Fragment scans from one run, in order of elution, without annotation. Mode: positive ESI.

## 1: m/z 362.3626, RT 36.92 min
<masses>95.0836 96.0904 125.0650 151.1184 169.1399 195.8366 204.1502 214.0889 249.0391 287.1340 288.3397 292.3347 295.2657 306.9711 320.3765 321.3781 344.2893 345.2625</masses>
<heights>12 14 14 20 18 8 16 8 12 9 14 9 15 15 11 16 34 100</heights>

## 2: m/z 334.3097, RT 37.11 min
<masses>96.0927 112.9973 122.1243 123.0883 162.0865 166.0365 177.1221 202.1664 208.2604 246.2567 264.0953 267.1353 273.9934 275.8022 289.1985 292.2303 316.3624 325.1914</masses>
<heights>14 10 22 10 35 12 18 36 14 34 49 19 68 24 37 94 100 35</heights>

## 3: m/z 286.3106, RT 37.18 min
<masses>85.0171 129.0356 137.1306 154.1078 163.1194 176.9581 188.9422 192.1422 226.0286 227.1854 228.8820 243.0450 244.1046 244.9084 246.2035 254.2670 268.3372 269.2359</masses>
<heights>4 9 4 4 7 10 5 9 7 4 25 10 11 6 7 5 100 43</heights>

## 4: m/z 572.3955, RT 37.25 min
<masses>128.9536 146.8440 176.1832 228.8079 286.3092 458.2821 465.8858 514.3439</masses>
<heights>7 6 8 7 7 15 9 100</heights>

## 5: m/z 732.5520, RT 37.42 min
<masses>166.1314 184.0090 468.4172 476.3023 547.4229 573.5550 575.4495 647.3508 648.2990 674.6998 688.5927 696.7982 714.5113 715.5327</masses>
<heights>2 100 2 2 6 3 2 9 3 6 3 2 11 13</heights>

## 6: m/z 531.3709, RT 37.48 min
<masses>245.1732 253.1427 419.4704 443.3534 446.0349 449.2491 457.4536 468.1467 471.3708 473.3854 486.3945 495.4516 501.5158 503.1198 512.9427 513.5762 514.5025 523.4755</masses>
<heights>6 8 8 7 14 8 7 8 34 12 100 11 6 7 17 86 7 11</heights>

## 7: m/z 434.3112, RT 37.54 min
<masses>104.9922 235.1948 289.0045 311.2384 317.2105 321.0250 322.9946 325.0065 352.2313 371.4172 374.6948 376.1985 378.2840 392.2336 398.4598 416.4772 417.4529 425.4183</masses>
<heights>9 19 12 64 9 21 51 19 16 17 20 75 8 8 11 100 61 26</heights>

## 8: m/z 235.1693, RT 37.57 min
<masses>113.0463 118.0609 131.0396 137.1090 147.0020 165.1254 173.0036 177.1245 179.0934 191.1689 193.1248 194.1854 207.1849 217.2412 217.8536</masses>
<heights>3 100 3 4 5 5 3 9 29 3 19 4 11 15 2</heights>

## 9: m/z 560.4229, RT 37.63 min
<masses>248.1235 304.0191 441.3025 442.5056 473.4928 475.2621 496.9763 497.9559 500.4114 501.5566 502.4276 515.3505 516.5159 528.4225 530.5174 541.7196 542.5577 543.4926</masses>
<heights>9 10 16 18 100 16 8 7 18 18 34 54 12 12 12 32 70 46</heights>

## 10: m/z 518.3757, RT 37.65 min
<masses>361.1925 417.2553 473.3175</masses>
<heights>65 100 48</heights>

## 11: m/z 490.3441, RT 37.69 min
<masses>255.2269 280.2949 315.2519 359.3265 390.9615 393.3241 405.3689 406.0259 429.0687 430.3541 432.3557 449.8502 455.2861 458.4059 465.5547 472.4071 473.4218 481.8643</masses>
<heights>8 17 10 8 8 8 16 9 8 33 32 8 19 15 13 73 100 50</heights>

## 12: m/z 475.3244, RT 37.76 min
<masses>306.1335 307.1360 361.1930 362.1961 363.1989 418.2587 419.2616 475.3257</masses>
<heights>7 6 10 64 100 17 54 9</heights>

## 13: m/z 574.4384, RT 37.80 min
<masses>311.6876 340.3650 370.7206 377.4048 465.1293 473.3058 475.3271 489.2962 492.5983 502.9184 515.6127 516.4002 517.2458 518.3596 529.6060 556.5094 557.5297 565.5427</masses>
<heights>9 7 8 9 7 24 13 12 8 16 21 100 17 16 32 47 40 7</heights>

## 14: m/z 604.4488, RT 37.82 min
<masses>132.0343 363.3087 379.2578 447.2044 472.6975 473.3953 492.6656 503.3751 519.4192 530.5370 544.4497 547.4097 560.5179 568.9149 577.5677 586.5441 587.5696 596.0008</masses>
<heights>100 3 3 3 3 14 3 3 5 4 6 4 4 4 4 20 15 3</heights>

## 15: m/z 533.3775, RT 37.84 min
<masses>335.2427 393.3249 407.3468 417.5144 445.2757 446.5363 447.4565 448.3197 459.5316 473.5016 474.4724 477.4247 489.2473 497.7177 505.4832 515.5004 516.5692 524.9816</masses>
<heights>2 2 4 5 2 2 4 3 15 100 30 14 6 5 5 41 8 22</heights>

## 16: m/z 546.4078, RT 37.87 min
<masses>167.9457 239.0405 308.3027 332.3097 367.4322 420.2727 461.1886 464.3450 473.4053 476.3751 487.5351 488.4760 490.4323 491.3546 511.4115 528.4677 529.4176 538.4066</masses>
<heights>6 6 7 5 5 12 10 8 83 16 10 8 55 7 6 64 100 13</heights>

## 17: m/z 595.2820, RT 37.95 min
<masses>239.1909 291.0952 296.2025 322.0016 371.1519 379.0213 493.5407 510.1350 511.2172 521.2552 535.4105 536.4130 537.4723 550.9371 559.6364 576.8210 577.7332 578.3934</masses>
<heights>45 3 3 36 7 4 3 7 3 3 12 3 10 10 9 12 65 100</heights>

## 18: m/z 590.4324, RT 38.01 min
<masses>196.0612 347.2361 429.3269 449.5175 474.3186 491.3252 503.4950 505.0438 523.5082 529.3529 530.4176 531.5799 532.5081 533.3876 555.5557 558.5465 572.4130 573.4633</masses>
<heights>5 7 6 6 6 5 10 21 7 6 11 16 6 6 6 9 57 100</heights>

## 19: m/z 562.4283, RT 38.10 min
<masses>329.1445 462.4345 467.1865 475.4124 499.2670 501.7281 502.5741 503.4019 504.5185 509.4520 526.6476 527.5151 532.4097 544.0271 544.8019 545.7266 553.2582 556.5889</masses>
<heights>17 11 77 19 11 10 10 10 27 13 11 23 15 29 100 19 26 10</heights>

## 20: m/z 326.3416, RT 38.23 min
<masses>97.1184 111.1239 137.1449 175.1495 177.1442 181.1854 195.0900 241.0515 251.0124 257.2899 266.1436 267.1679 268.1039 284.1403 296.8192 308.3027 309.2892 318.2303</masses>
<heights>7 9 4 3 11 6 4 9 100 4 29 12 5 7 4 70 27 11</heights>

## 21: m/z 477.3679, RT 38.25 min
<masses>123.1405 209.2402 225.1624 308.3211 347.3292 353.3823 355.2964 364.2116 377.4596 389.0862 401.4153 419.4504 420.3451 421.2993 433.9219 459.5034 460.4666 468.9330</masses>
<heights>5 5 4 5 4 5 7 6 12 5 6 27 11 25 4 100 29 10</heights>

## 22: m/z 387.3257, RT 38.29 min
<masses>145.0601 173.1098 201.0832 202.2049 217.2211 219.2359 273.3273 284.1609 303.1704 313.1852 327.0840 328.0640 368.4214 369.4373</masses>
<heights>2 9 100 5 3 11 3 2 3 3 3 2 2 25</heights>

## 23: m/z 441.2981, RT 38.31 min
<masses>129.1462 230.9480 269.2253 283.2921 301.1537 315.2386 329.2026 355.2477 356.2840 357.2004 381.3199 382.7566 383.4321 385.4145 405.3438 422.8181 423.4434 424.3589</masses>
<heights>17 16 17 24 15 65 19 20 48 21 26 17 36 20 16 18 100 56</heights>

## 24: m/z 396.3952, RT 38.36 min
<masses>95.0846 97.1005 111.1177 111.1249 123.1170 128.9535 130.0854 159.9995 206.1269 282.3166 284.3316 337.2504 350.3048 368.3884 378.3449</masses>
<heights>31 24 29 21 34 60 30 24 23 42 60 25 26 56 100</heights>

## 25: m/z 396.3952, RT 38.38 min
<masses>130.0514 192.2115 193.1876 226.2449 239.2278 271.2450 296.3144 309.3220 311.0501 312.3354 337.3533 339.2144 350.3013 351.3225 354.4016 361.4045 378.3754 379.2911</masses>
<heights>4 4 4 3 7 4 4 5 7 3 5 6 16 3 6 8 100 31</heights>

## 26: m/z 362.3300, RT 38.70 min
<masses>95.0850 96.9549 135.0815 140.1546 176.1585 190.1773 196.0038 218.1828 220.2515 229.1578 241.1198 306.2635 307.1301 317.3729 326.7860 330.2590 345.4230 353.3853</masses>
<heights>23 21 20 21 51 15 12 16 10 15 15 100 25 11 39 21 11 22</heights>

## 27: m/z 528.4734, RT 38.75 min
<masses>349.3753 362.3585 383.3448 385.3403 437.5368 442.3939 443.3789 444.1504 465.4184 468.3961 471.5053 473.4829 482.9810 492.4683 493.4888 497.4702 510.5668 519.8425</masses>
<heights>15 15 24 16 18 24 32 44 29 27 17 35 17 37 37 38 63 100</heights>

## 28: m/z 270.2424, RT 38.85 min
<masses>126.0347 137.1311 174.1243 182.1915 186.0694 195.1731 196.2432 210.1981 214.0503 224.0568 225.2596 228.2260 234.2314 235.1831 242.1935 252.2050 253.2787 270.2451</masses>
<heights>9 6 6 7 6 15 14 16 13 15 6 25 12 10 5 100 77 90</heights>

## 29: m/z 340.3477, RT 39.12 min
<masses>213.1369 227.1473 241.2268 242.2629 256.2312 269.1949 270.2679 284.2463 303.3204 304.3686 305.3213 322.3218 323.3146</masses>
<heights>2 3 2 4 3 2 4 3 5 5 44 10 100</heights>

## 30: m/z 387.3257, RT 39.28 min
<masses>173.1417 201.0681 202.1203 219.1578 327.2766 331.1675 352.3487 369.4572 370.3423</masses>
<heights>6 100 4 4 3 3 4 15 12</heights>

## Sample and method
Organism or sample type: Homo sapiens
MS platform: LTQ Orbitrap Velos
Preparation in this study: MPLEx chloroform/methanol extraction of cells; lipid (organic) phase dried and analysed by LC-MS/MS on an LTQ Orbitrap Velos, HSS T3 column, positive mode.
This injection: treatment: icMERS-CoV infection; time: 0 h; method: lipidomics LC-MS/MS, positive mode, HSS T3, LTQ Orbitrap Velos; material: primary lung fibroblasts
Data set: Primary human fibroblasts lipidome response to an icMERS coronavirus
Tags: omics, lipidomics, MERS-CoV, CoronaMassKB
